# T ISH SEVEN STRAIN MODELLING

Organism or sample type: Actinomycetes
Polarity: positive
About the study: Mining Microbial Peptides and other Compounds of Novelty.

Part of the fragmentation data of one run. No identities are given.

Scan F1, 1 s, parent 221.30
{"mz_array": [73.57, 73.57, 82.99, 87.37, 87.39, 196.50, 196.54, 196.58, 196.63, 196.66, 201.87, 201.96, 202.04, 221.31],
 "intensity_array": [13, 7, 5, 7, 5, 9, 9, 30, 5, 10, 15, 57, 14, 100]}

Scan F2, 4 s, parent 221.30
{"mz_array": [73.55, 73.56, 79.07, 82.99, 87.37, 103.87, 183.43, 195.12, 196.50, 196.58, 196.66, 201.96, 216.13, 221.30],
 "intensity_array": [4, 13, 2, 7, 7, 3, 4, 2, 10, 33, 9, 56, 3, 100]}

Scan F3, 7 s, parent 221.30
{"mz_array": [51.97, 54.03, 57.00, 73.57, 75.08, 82.99, 87.37, 131.91, 196.50, 196.58, 196.66, 201.96, 210.00, 221.30],
 "intensity_array": [2, 3, 3, 16, 2, 5, 6, 2, 10, 32, 9, 56, 2, 100]}

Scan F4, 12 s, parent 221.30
{"mz_array": [73.57, 73.58, 82.99, 87.37, 87.39, 196.50, 196.53, 196.58, 196.63, 196.66, 201.87, 201.96, 202.04, 221.31],
 "intensity_array": [6, 13, 7, 7, 5, 12, 9, 30, 5, 10, 14, 56, 16, 100]}

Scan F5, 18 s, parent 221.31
{"mz_array": [73.56, 73.56, 82.99, 87.37, 196.50, 196.53, 196.58, 196.63, 196.66, 201.87, 201.96, 202.04, 221.28, 221.30],
 "intensity_array": [10, 10, 6, 7, 10, 8, 33, 6, 11, 15, 55, 16, 5, 100]}

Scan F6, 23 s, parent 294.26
{"mz_array": [73.57, 82.99, 87.37, 115.95, 129.41, 147.69, 196.50, 196.58, 196.66, 201.95, 215.29, 221.30, 245.34, 294.30],
 "intensity_array": [14, 6, 7, 3, 3, 3, 11, 31, 11, 57, 3, 100, 2, 48]}

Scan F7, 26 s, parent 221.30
{"mz_array": [73.56, 73.56, 82.99, 87.37, 196.50, 196.53, 196.58, 196.59, 196.62, 196.66, 201.87, 201.95, 202.04, 221.29],
 "intensity_array": [14, 8, 5, 7, 10, 8, 31, 5, 5, 12, 15, 58, 16, 100]}

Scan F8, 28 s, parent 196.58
{"mz_array": [55.32, 73.57, 82.99, 87.37, 87.39, 187.96, 196.45, 196.50, 196.53, 196.58, 196.61, 196.63, 196.66, 196.68],
 "intensity_array": [49, 41, 18, 21, 15, 9, 9, 34, 27, 100, 13, 16, 29, 9]}

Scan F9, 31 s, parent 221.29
{"mz_array": [73.57, 73.57, 82.99, 87.37, 196.48, 196.50, 196.53, 196.58, 196.63, 196.66, 201.87, 201.96, 202.04, 221.29],
 "intensity_array": [5, 14, 5, 6, 4, 10, 8, 32, 6, 11, 16, 56, 15, 100]}

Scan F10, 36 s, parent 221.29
{"mz_array": [62.74, 73.08, 73.58, 82.99, 87.37, 89.92, 123.92, 140.50, 156.51, 196.50, 196.58, 196.66, 201.96, 221.29],
 "intensity_array": [3, 2, 14, 5, 6, 2, 2, 3, 3, 11, 33, 10, 57, 100]}

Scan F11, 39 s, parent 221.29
{"mz_array": [73.57, 82.99, 87.37, 87.39, 196.45, 196.50, 196.53, 196.58, 196.63, 196.66, 201.87, 201.96, 202.04, 221.30],
 "intensity_array": [15, 6, 8, 4, 4, 9, 7, 31, 4, 10, 15, 57, 16, 100]}

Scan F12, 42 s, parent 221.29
{"mz_array": [73.57, 73.58, 82.99, 87.37, 196.50, 196.53, 196.58, 196.60, 196.63, 196.66, 201.87, 201.96, 202.04, 221.28],
 "intensity_array": [7, 15, 6, 7, 10, 8, 33, 4, 5, 9, 16, 56, 15, 100]}

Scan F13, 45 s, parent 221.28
{"mz_array": [73.57, 82.99, 87.37, 102.85, 114.99, 134.26, 196.50, 196.58, 196.66, 201.96, 217.46, 221.29],
 "intensity_array": [14, 6, 6, 2, 3, 3, 11, 32, 11, 56, 3, 100]}

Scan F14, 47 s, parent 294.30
{"mz_array": [73.57, 82.99, 87.35, 87.37, 101.57, 154.82, 184.56, 196.50, 196.58, 196.66, 201.96, 211.17, 221.30, 294.27],
 "intensity_array": [12, 5, 4, 7, 3, 3, 3, 11, 32, 11, 55, 3, 100, 43]}

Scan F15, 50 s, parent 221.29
{"mz_array": [73.57, 87.35, 87.37, 87.39, 196.50, 196.53, 196.58, 196.63, 196.66, 201.88, 201.94, 201.96, 202.04, 221.29],
 "intensity_array": [13, 5, 7, 5, 11, 7, 32, 7, 10, 15, 5, 59, 12, 100]}

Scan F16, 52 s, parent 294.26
{"mz_array": [73.57, 82.99, 87.37, 89.95, 118.10, 183.33, 196.50, 196.58, 196.66, 201.96, 202.04, 209.92, 221.31, 294.29],
 "intensity_array": [12, 5, 7, 3, 3, 3, 11, 33, 11, 57, 15, 3, 100, 41]}

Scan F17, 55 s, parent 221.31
{"mz_array": [73.57, 82.99, 87.37, 196.50, 196.53, 196.58, 196.63, 196.66, 201.87, 201.96, 202.04, 221.31, 221.33, 221.34],
 "intensity_array": [15, 6, 7, 9, 8, 30, 7, 12, 16, 55, 14, 100, 8, 5]}

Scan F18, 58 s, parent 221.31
{"mz_array": [73.58, 73.58, 82.99, 87.37, 196.50, 196.53, 196.55, 196.58, 196.63, 196.66, 201.87, 201.96, 202.04, 221.31],
 "intensity_array": [16, 3, 7, 8, 10, 7, 4, 32, 5, 10, 15, 55, 15, 100]}

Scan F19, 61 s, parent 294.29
{"mz_array": [73.58, 82.99, 87.37, 182.89, 183.54, 196.50, 196.58, 196.66, 201.96, 202.04, 215.59, 221.30, 243.54, 294.31],
 "intensity_array": [18, 6, 8, 3, 4, 9, 33, 11, 57, 15, 3, 100, 3, 49]}

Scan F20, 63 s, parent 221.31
{"mz_array": [73.57, 73.58, 82.99, 87.37, 196.50, 196.53, 196.58, 196.63, 196.66, 201.87, 201.96, 202.04, 221.31, 221.33],
 "intensity_array": [16, 4, 5, 7, 8, 7, 34, 6, 10, 16, 55, 16, 100, 4]}

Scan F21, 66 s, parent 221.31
{"mz_array": [73.57, 82.99, 87.34, 87.37, 196.50, 196.53, 196.58, 196.62, 196.66, 196.67, 201.87, 201.96, 202.04, 221.30],
 "intensity_array": [15, 4, 3, 6, 8, 8, 32, 4, 11, 4, 15, 56, 14, 100]}

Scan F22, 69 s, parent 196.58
{"mz_array": [55.33, 73.58, 73.58, 82.99, 87.37, 129.24, 183.54, 196.48, 196.50, 196.53, 196.58, 196.63, 196.64, 196.66],
 "intensity_array": [51, 54, 13, 19, 16, 9, 10, 17, 28, 28, 100, 22, 10, 29]}

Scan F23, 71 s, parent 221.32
{"mz_array": [73.57, 82.99, 87.34, 87.37, 87.39, 196.50, 196.53, 196.58, 196.63, 196.66, 201.87, 201.96, 202.04, 221.31],
 "intensity_array": [18, 5, 4, 7, 3, 8, 9, 32, 6, 11, 16, 57, 16, 100]}

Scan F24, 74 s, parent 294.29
{"mz_array": [73.57, 82.99, 87.37, 89.60, 106.93, 132.15, 183.54, 196.50, 196.58, 196.66, 201.96, 221.31, 222.75, 294.28],
 "intensity_array": [14, 6, 7, 3, 3, 3, 3, 10, 33, 9, 57, 100, 3, 46]}

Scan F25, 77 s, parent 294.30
{"mz_array": [73.58, 79.45, 82.07, 82.99, 87.37, 142.47, 183.54, 196.50, 196.58, 196.66, 201.96, 221.31, 280.90, 294.31],
 "intensity_array": [13, 3, 3, 6, 8, 3, 4, 10, 32, 10, 56, 100, 3, 47]}

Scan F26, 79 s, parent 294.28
{"mz_array": [73.57, 82.99, 87.37, 114.86, 183.47, 196.45, 196.50, 196.58, 196.66, 201.96, 221.29, 294.29],
 "intensity_array": [17, 6, 7, 3, 4, 4, 10, 30, 10, 58, 100, 49]}

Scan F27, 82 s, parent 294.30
{"mz_array": [73.57, 82.99, 87.37, 93.18, 127.05, 183.54, 196.50, 196.58, 196.66, 201.96, 213.37, 221.29, 294.30],
 "intensity_array": [14, 6, 6, 3, 3, 4, 10, 31, 10, 56, 3, 100, 48]}

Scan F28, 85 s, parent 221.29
{"mz_array": [73.56, 82.99, 87.37, 196.45, 196.50, 196.53, 196.58, 196.63, 196.66, 201.88, 201.96, 202.04, 221.29, 221.31],
 "intensity_array": [16, 6, 6, 4, 10, 9, 32, 5, 10, 15, 58, 15, 100, 6]}

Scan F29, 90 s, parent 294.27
{"mz_array": [82.99, 87.37, 98.97, 183.55, 184.49, 196.50, 196.58, 196.66, 201.96, 221.32, 223.76, 241.24, 279.66, 294.28],
 "intensity_array": [6, 6, 2, 3, 3, 10, 31, 11, 56, 100, 2, 2, 3, 46]}

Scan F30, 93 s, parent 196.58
{"mz_array": [55.33, 73.57, 73.57, 73.57, 82.99, 87.37, 196.50, 196.53, 196.55, 196.58, 196.60, 196.63, 196.66, 196.68],
 "intensity_array": [52, 25, 38, 26, 20, 22, 30, 26, 13, 100, 12, 16, 38, 14]}

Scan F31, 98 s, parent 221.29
{"mz_array": [73.57, 73.57, 73.58, 82.99, 87.37, 196.50, 196.53, 196.58, 196.63, 196.66, 201.88, 201.96, 202.05, 221.29],
 "intensity_array": [13, 5, 6, 5, 7, 11, 9, 31, 6, 10, 15, 57, 14, 100]}

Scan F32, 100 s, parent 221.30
{"mz_array": [73.56, 82.99, 87.37, 196.48, 196.50, 196.53, 196.58, 196.63, 196.66, 201.88, 201.96, 202.05, 221.27, 221.29],
 "intensity_array": [18, 6, 8, 4, 10, 8, 34, 6, 9, 15, 56, 16, 7, 100]}

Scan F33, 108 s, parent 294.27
{"mz_array": [73.57, 76.06, 82.99, 87.37, 94.90, 99.14, 196.50, 196.58, 196.66, 201.96, 221.31, 294.23, 294.28],
 "intensity_array": [14, 2, 6, 6, 2, 2, 11, 32, 9, 56, 100, 6, 47]}

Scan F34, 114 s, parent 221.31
{"mz_array": [73.57, 82.99, 87.37, 87.39, 141.59, 149.10, 183.55, 196.09, 196.50, 196.58, 196.66, 201.97, 209.87, 221.32],
 "intensity_array": [12, 6, 5, 3, 3, 3, 3, 2, 11, 31, 10, 55, 2, 100]}

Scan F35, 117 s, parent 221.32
{"mz_array": [73.57, 73.57, 82.99, 87.37, 196.45, 196.50, 196.53, 196.58, 196.63, 196.66, 201.88, 201.97, 202.05, 221.32],
 "intensity_array": [12, 5, 6, 7, 5, 9, 8, 33, 6, 10, 17, 58, 16, 100]}

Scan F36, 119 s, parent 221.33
{"mz_array": [73.58, 80.10, 82.99, 87.37, 94.09, 98.60, 140.01, 183.53, 196.50, 196.58, 196.66, 198.88, 201.97, 221.32],
 "intensity_array": [14, 2, 6, 6, 2, 3, 3, 4, 11, 31, 9, 3, 56, 100]}

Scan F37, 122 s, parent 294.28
{"mz_array": [71.88, 76.95, 82.99, 87.37, 128.85, 165.05, 177.07, 182.81, 196.50, 196.58, 196.66, 201.97, 221.29, 294.30],
 "intensity_array": [2, 2, 6, 6, 3, 3, 2, 2, 9, 30, 10, 56, 100, 38]}

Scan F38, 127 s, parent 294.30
{"mz_array": [73.57, 74.33, 82.99, 87.37, 89.86, 106.76, 151.04, 183.52, 196.50, 196.58, 196.66, 201.97, 221.30, 294.29],
 "intensity_array": [16, 3, 6, 7, 2, 3, 2, 3, 9, 31, 10, 57, 100, 47]}

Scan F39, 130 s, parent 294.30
{"mz_array": [73.57, 82.99, 87.37, 87.40, 196.51, 196.54, 196.59, 196.67, 201.88, 201.97, 202.05, 221.30, 294.25, 294.30],
 "intensity_array": [15, 6, 7, 5, 9, 8, 31, 13, 15, 56, 15, 100, 5, 47]}

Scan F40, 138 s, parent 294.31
{"mz_array": [73.57, 73.57, 82.99, 87.37, 196.50, 196.54, 196.58, 196.66, 201.89, 201.97, 202.05, 221.27, 221.29, 294.29],
 "intensity_array": [8, 14, 6, 7, 11, 10, 32, 10, 16, 56, 16, 8, 100, 47]}

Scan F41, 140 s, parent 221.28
{"mz_array": [51.46, 72.72, 73.57, 82.99, 87.37, 89.06, 97.59, 183.23, 196.51, 196.59, 196.67, 201.88, 201.97, 221.28],
 "intensity_array": [3, 3, 15, 6, 7, 2, 3, 3, 10, 33, 11, 16, 57, 100]}

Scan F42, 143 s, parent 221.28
{"mz_array": [73.57, 73.96, 82.99, 87.37, 158.83, 183.44, 185.15, 196.51, 196.59, 196.67, 196.75, 201.97, 221.29],
 "intensity_array": [15, 2, 5, 8, 2, 4, 2, 11, 33, 9, 4, 57, 100]}

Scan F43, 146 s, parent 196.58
{"mz_array": [55.32, 60.72, 73.57, 82.99, 86.78, 87.37, 87.40, 102.61, 140.52, 196.51, 196.54, 196.59, 196.64, 196.67],
 "intensity_array": [49, 8, 51, 17, 8, 19, 12, 8, 8, 29, 27, 100, 16, 29]}

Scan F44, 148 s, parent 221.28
{"mz_array": [73.58, 82.99, 87.37, 118.07, 123.01, 153.84, 182.79, 183.29, 183.51, 196.54, 196.59, 196.67, 201.97, 221.29],
 "intensity_array": [15, 7, 7, 3, 2, 3, 3, 3, 3, 10, 33, 10, 58, 100]}

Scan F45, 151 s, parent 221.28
{"mz_array": [59.54, 73.58, 82.99, 87.37, 135.98, 171.00, 183.51, 185.05, 196.51, 196.59, 196.67, 201.97, 209.09, 221.28],
 "intensity_array": [3, 10, 7, 6, 3, 3, 4, 3, 10, 33, 10, 57, 3, 100]}

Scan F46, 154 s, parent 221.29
{"mz_array": [72.12, 72.88, 73.57, 75.11, 82.99, 87.37, 105.11, 140.18, 183.59, 196.59, 196.67, 201.97, 202.05, 221.28],
 "intensity_array": [3, 2, 11, 3, 4, 7, 3, 2, 2, 31, 8, 57, 16, 100]}

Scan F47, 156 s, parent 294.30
{"mz_array": [73.57, 82.99, 87.37, 162.00, 196.50, 196.58, 196.67, 201.97, 221.29, 221.34, 294.29, 294.39],
 "intensity_array": [16, 6, 6, 2, 10, 30, 9, 57, 100, 5, 48, 3]}

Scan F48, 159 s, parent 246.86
{"mz_array": [57.28, 62.21, 73.58, 82.99, 87.37, 158.95, 161.04, 183.29, 196.51, 196.59, 196.67, 201.97, 216.71, 221.30],
 "intensity_array": [3, 3, 15, 7, 7, 3, 2, 3, 10, 33, 12, 56, 2, 100]}

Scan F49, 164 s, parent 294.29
{"mz_array": [73.56, 82.99, 87.37, 97.96, 105.06, 112.34, 183.51, 196.51, 196.59, 196.67, 201.97, 221.29, 252.01, 294.24],
 "intensity_array": [15, 6, 5, 2, 2, 3, 3, 11, 32, 10, 56, 100, 2, 47]}

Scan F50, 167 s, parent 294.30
{"mz_array": [73.58, 82.99, 87.37, 87.40, 105.05, 183.50, 196.51, 196.59, 196.67, 201.97, 221.29, 230.21, 283.47, 294.33],
 "intensity_array": [16, 6, 5, 4, 3, 3, 10, 32, 10, 57, 100, 3, 3, 47]}

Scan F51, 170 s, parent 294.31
{"mz_array": [73.58, 80.99, 82.99, 87.37, 89.76, 183.50, 196.51, 196.59, 196.67, 201.97, 202.05, 221.29, 257.52, 294.31],
 "intensity_array": [12, 3, 5, 8, 3, 3, 9, 33, 10, 57, 16, 100, 3, 42]}

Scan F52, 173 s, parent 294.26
{"mz_array": [73.57, 73.58, 82.99, 87.37, 196.50, 196.53, 196.58, 196.66, 201.89, 201.97, 202.05, 221.29, 294.28, 294.32],
 "intensity_array": [7, 9, 6, 6, 12, 6, 33, 11, 16, 55, 15, 100, 24, 32]}

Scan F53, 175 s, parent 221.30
{"mz_array": [51.49, 73.57, 74.25, 82.49, 82.99, 87.37, 128.12, 183.51, 196.50, 196.58, 196.66, 196.74, 201.97, 221.30],
 "intensity_array": [3, 18, 3, 3, 6, 7, 3, 3, 11, 33, 11, 3, 55, 100]}

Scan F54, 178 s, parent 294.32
{"mz_array": [73.58, 82.99, 87.37, 196.50, 196.54, 196.58, 196.63, 196.66, 201.89, 201.97, 202.05, 221.30, 294.31, 294.34],
 "intensity_array": [15, 5, 7, 13, 8, 32, 4, 10, 19, 55, 15, 100, 46, 10]}

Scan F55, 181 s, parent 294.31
{"mz_array": [73.58, 82.99, 87.37, 196.51, 196.54, 196.59, 196.64, 196.67, 201.89, 201.97, 202.05, 221.29, 294.31, 294.34],
 "intensity_array": [15, 6, 7, 10, 7, 33, 6, 10, 14, 58, 15, 100, 46, 8]}

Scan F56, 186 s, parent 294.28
{"mz_array": [73.57, 82.99, 87.37, 87.40, 91.04, 183.51, 187.68, 196.51, 196.59, 196.67, 201.97, 221.31, 236.87, 294.29],
 "intensity_array": [14, 6, 8, 6, 3, 4, 3, 12, 32, 11, 56, 100, 3, 43]}

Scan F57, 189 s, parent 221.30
{"mz_array": [73.57, 82.99, 87.37, 87.40, 183.30, 196.51, 196.55, 196.59, 196.64, 196.67, 201.89, 201.97, 202.06, 221.30],
 "intensity_array": [13, 5, 7, 4, 4, 11, 9, 32, 5, 10, 14, 57, 15, 100]}

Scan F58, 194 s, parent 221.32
{"mz_array": [73.56, 73.57, 82.99, 87.37, 196.50, 196.51, 196.54, 196.59, 196.64, 196.67, 201.89, 201.98, 202.06, 221.31],
 "intensity_array": [10, 9, 5, 7, 5, 9, 8, 33, 5, 8, 15, 57, 16, 100]}

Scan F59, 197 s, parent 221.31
{"mz_array": [53.21, 73.58, 83.00, 87.37, 89.91, 107.90, 136.25, 157.81, 183.52, 196.51, 196.59, 196.67, 201.98, 221.30],
 "intensity_array": [3, 13, 5, 6, 3, 2, 3, 2, 4, 9, 33, 11, 56, 100]}

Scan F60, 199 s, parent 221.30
{"mz_array": [64.38, 73.58, 82.99, 87.38, 89.93, 137.99, 140.48, 149.50, 186.13, 196.52, 196.60, 196.68, 201.97, 221.30],
 "intensity_array": [2, 13, 5, 8, 3, 4, 3, 3, 2, 10, 32, 10, 57, 100]}

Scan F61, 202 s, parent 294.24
{"mz_array": [73.56, 82.99, 87.38, 196.52, 196.55, 196.60, 196.64, 196.68, 201.89, 201.97, 202.06, 221.30, 221.33, 294.25],
 "intensity_array": [13, 7, 7, 10, 7, 32, 6, 10, 15, 57, 15, 100, 4, 45]}

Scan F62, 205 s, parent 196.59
{"mz_array": [55.33, 57.63, 73.56, 73.57, 73.57, 82.99, 87.38, 196.46, 196.52, 196.55, 196.60, 196.63, 196.65, 196.68],
 "intensity_array": [44, 9, 10, 47, 13, 15, 20, 9, 29, 25, 100, 13, 22, 27]}

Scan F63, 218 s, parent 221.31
{"mz_array": [71.91, 73.57, 82.99, 87.38, 89.77, 90.98, 102.14, 145.35, 146.88, 196.52, 196.60, 196.68, 201.98, 221.30],
 "intensity_array": [2, 14, 6, 7, 3, 2, 2, 3, 2, 9, 32, 8, 57, 100]}

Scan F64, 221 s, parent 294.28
{"mz_array": [73.57, 82.99, 87.38, 119.96, 120.88, 175.81, 183.54, 196.52, 196.60, 196.68, 201.97, 221.30, 294.28],
 "intensity_array": [13, 5, 7, 2, 3, 3, 4, 9, 33, 11, 56, 100, 46]}

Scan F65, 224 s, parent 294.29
{"mz_array": [73.58, 82.99, 87.38, 196.52, 196.55, 196.60, 196.65, 196.68, 201.89, 201.97, 202.05, 221.29, 294.31, 294.38],
 "intensity_array": [15, 6, 6, 10, 9, 32, 6, 11, 14, 57, 15, 100, 47, 5]}

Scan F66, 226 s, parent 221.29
{"mz_array": [50.02, 63.24, 73.57, 82.99, 87.38, 104.65, 196.52, 196.60, 196.68, 201.89, 201.98, 221.29],
 "intensity_array": [2, 3, 11, 6, 6, 3, 10, 33, 11, 16, 58, 100]}

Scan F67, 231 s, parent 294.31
{"mz_array": [73.57, 82.99, 87.38, 196.52, 196.55, 196.60, 196.68, 201.90, 201.98, 202.06, 221.31, 294.26, 294.29, 294.33],
 "intensity_array": [15, 7, 7, 10, 8, 33, 10, 16, 57, 16, 100, 8, 49, 10]}

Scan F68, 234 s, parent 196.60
{"mz_array": [55.33, 63.91, 73.57, 82.99, 87.35, 87.38, 152.53, 183.47, 196.52, 196.55, 196.57, 196.60, 196.65, 196.68],
 "intensity_array": [54, 9, 53, 17, 10, 19, 10, 10, 29, 21, 12, 100, 11, 31]}

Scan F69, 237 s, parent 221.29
{"mz_array": [73.56, 73.57, 82.99, 87.38, 183.32, 196.52, 196.55, 196.60, 196.64, 196.68, 201.89, 201.98, 202.06, 221.28],
 "intensity_array": [4, 17, 6, 6, 3, 9, 9, 33, 6, 9, 15, 56, 14, 100]}

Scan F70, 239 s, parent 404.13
{"mz_array": [136.06, 196.52, 196.55, 196.60, 196.65, 196.68, 201.90, 201.98, 202.07, 221.26, 221.28, 294.31, 331.96, 359.56],
 "intensity_array": [16, 10, 9, 34, 7, 10, 16, 57, 15, 5, 100, 49, 18, 5]}

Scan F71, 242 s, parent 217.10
{"mz_array": [73.57, 82.99, 87.38, 104.67, 144.08, 171.09, 173.11, 183.53, 196.52, 196.60, 196.68, 201.98, 202.06, 210.03],
 "intensity_array": [14, 10, 11, 4, 100, 13, 7, 5, 17, 50, 16, 86, 25, 4]}

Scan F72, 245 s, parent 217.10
{"mz_array": [73.58, 73.58, 82.99, 87.38, 144.08, 171.09, 173.11, 196.52, 196.55, 196.60, 196.68, 201.90, 201.98, 202.06],
 "intensity_array": [26, 8, 10, 12, 100, 12, 12, 16, 10, 53, 17, 28, 90, 26]}

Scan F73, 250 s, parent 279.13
{"mz_array": [73.57, 73.57, 73.57, 83.00, 147.09, 196.52, 196.55, 196.60, 196.65, 196.68, 201.90, 201.98, 202.07, 221.28],
 "intensity_array": [10, 10, 9, 7, 30, 11, 8, 30, 6, 8, 16, 57, 17, 100]}

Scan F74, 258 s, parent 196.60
{"mz_array": [55.32, 55.32, 73.57, 73.57, 73.58, 82.99, 87.38, 87.40, 89.86, 196.52, 196.55, 196.60, 196.65, 196.68],
 "intensity_array": [9, 51, 26, 38, 10, 17, 18, 10, 9, 32, 23, 100, 14, 28]}

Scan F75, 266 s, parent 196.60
{"mz_array": [55.32, 73.57, 73.58, 82.99, 87.36, 87.38, 87.40, 158.40, 196.51, 196.52, 196.55, 196.60, 196.65, 196.68],
 "intensity_array": [43, 17, 38, 15, 10, 27, 14, 9, 13, 26, 22, 100, 14, 30]}

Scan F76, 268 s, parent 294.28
{"mz_array": [73.57, 82.99, 87.38, 93.49, 109.03, 143.05, 182.81, 183.46, 196.52, 196.61, 196.69, 201.98, 221.27, 294.30],
 "intensity_array": [14, 6, 7, 3, 3, 3, 3, 4, 11, 33, 11, 58, 100, 48]}

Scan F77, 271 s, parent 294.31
{"mz_array": [82.99, 87.38, 183.53, 196.52, 196.55, 196.60, 196.65, 196.68, 201.90, 201.98, 202.01, 202.07, 221.29, 294.30],
 "intensity_array": [6, 6, 5, 9, 8, 33, 5, 8, 16, 56, 4, 17, 100, 44]}

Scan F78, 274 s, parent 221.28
{"mz_array": [65.98, 70.07, 73.57, 76.53, 82.99, 87.38, 134.16, 145.60, 183.53, 196.53, 196.61, 196.69, 201.99, 221.27],
 "intensity_array": [3, 2, 13, 3, 6, 6, 3, 3, 3, 10, 32, 9, 57, 100]}

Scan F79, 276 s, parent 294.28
{"mz_array": [73.57, 82.99, 87.38, 138.00, 196.53, 196.56, 196.61, 196.66, 196.69, 201.90, 201.98, 202.06, 221.28, 294.28],
 "intensity_array": [17, 5, 6, 4, 10, 8, 32, 4, 11, 16, 57, 17, 100, 48]}

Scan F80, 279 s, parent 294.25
{"mz_array": [73.57, 82.99, 87.38, 196.52, 196.56, 196.60, 196.65, 196.69, 201.90, 201.98, 202.07, 221.28, 221.30, 294.28],
 "intensity_array": [18, 6, 8, 9, 10, 32, 8, 9, 16, 58, 14, 100, 5, 50]}

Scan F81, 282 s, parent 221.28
{"mz_array": [73.57, 82.99, 87.38, 89.57, 89.91, 153.18, 157.89, 183.53, 196.52, 196.60, 196.68, 201.98, 211.04, 221.28],
 "intensity_array": [15, 7, 6, 3, 2, 3, 2, 3, 11, 31, 11, 56, 3, 100]}

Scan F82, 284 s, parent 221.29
{"mz_array": [73.57, 82.99, 87.38, 89.09, 89.69, 98.87, 183.45, 196.53, 196.61, 196.69, 199.06, 201.90, 201.99, 221.29],
 "intensity_array": [15, 5, 6, 2, 3, 3, 3, 9, 32, 10, 2, 19, 56, 100]}

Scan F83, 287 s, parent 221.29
{"mz_array": [73.58, 73.58, 83.00, 87.36, 87.38, 196.52, 196.56, 196.60, 196.65, 196.68, 201.90, 201.99, 202.07, 221.29],
 "intensity_array": [5, 15, 5, 4, 6, 12, 9, 31, 7, 11, 16, 55, 17, 100]}

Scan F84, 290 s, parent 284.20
{"mz_array": [73.59, 87.38, 196.53, 196.56, 196.61, 196.69, 201.90, 201.98, 202.07, 221.28, 221.30, 224.18, 225.16, 242.19],
 "intensity_array": [17, 6, 9, 9, 32, 9, 15, 58, 14, 100, 8, 6, 44, 34]}

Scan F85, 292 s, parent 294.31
{"mz_array": [73.58, 82.99, 87.36, 87.38, 196.53, 196.56, 196.61, 196.66, 196.69, 201.90, 201.99, 202.07, 221.29, 294.32],
 "intensity_array": [17, 6, 4, 6, 11, 9, 32, 7, 9, 15, 56, 14, 100, 50]}

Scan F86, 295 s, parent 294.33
{"mz_array": [73.58, 82.99, 87.38, 196.52, 196.56, 196.60, 196.65, 196.68, 201.90, 201.98, 202.07, 221.29, 221.32, 294.32],
 "intensity_array": [17, 6, 7, 10, 9, 33, 7, 12, 16, 58, 16, 100, 6, 51]}

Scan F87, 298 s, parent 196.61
{"mz_array": [55.32, 73.57, 73.58, 73.58, 82.99, 87.36, 87.38, 87.40, 183.45, 183.52, 196.53, 196.56, 196.61, 196.69],
 "intensity_array": [57, 19, 51, 14, 19, 10, 19, 14, 11, 12, 34, 27, 100, 36]}

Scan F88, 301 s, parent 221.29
{"mz_array": [73.57, 73.58, 73.58, 82.99, 87.38, 196.53, 196.56, 196.61, 196.65, 196.69, 201.90, 201.98, 202.07, 221.29],
 "intensity_array": [5, 13, 7, 6, 7, 9, 9, 32, 6, 11, 16, 56, 17, 100]}

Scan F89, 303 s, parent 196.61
{"mz_array": [55.32, 73.58, 73.58, 82.99, 87.38, 87.40, 113.20, 183.53, 196.44, 196.48, 196.52, 196.56, 196.60, 196.68],
 "intensity_array": [52, 30, 35, 19, 24, 11, 8, 10, 8, 9, 36, 24, 100, 32]}

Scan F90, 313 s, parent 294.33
{"mz_array": [73.58, 82.99, 87.38, 100.10, 183.45, 196.53, 196.61, 196.69, 197.09, 201.98, 221.28, 291.91, 294.32, 294.68],
 "intensity_array": [16, 4, 6, 3, 3, 9, 31, 10, 3, 56, 100, 3, 48, 3]}

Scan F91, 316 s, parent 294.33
{"mz_array": [73.58, 82.99, 84.84, 87.38, 135.43, 183.52, 196.53, 196.61, 196.69, 201.98, 221.28, 248.38, 258.17, 294.32],
 "intensity_array": [16, 5, 3, 5, 3, 3, 10, 33, 9, 58, 100, 3, 2, 50]}
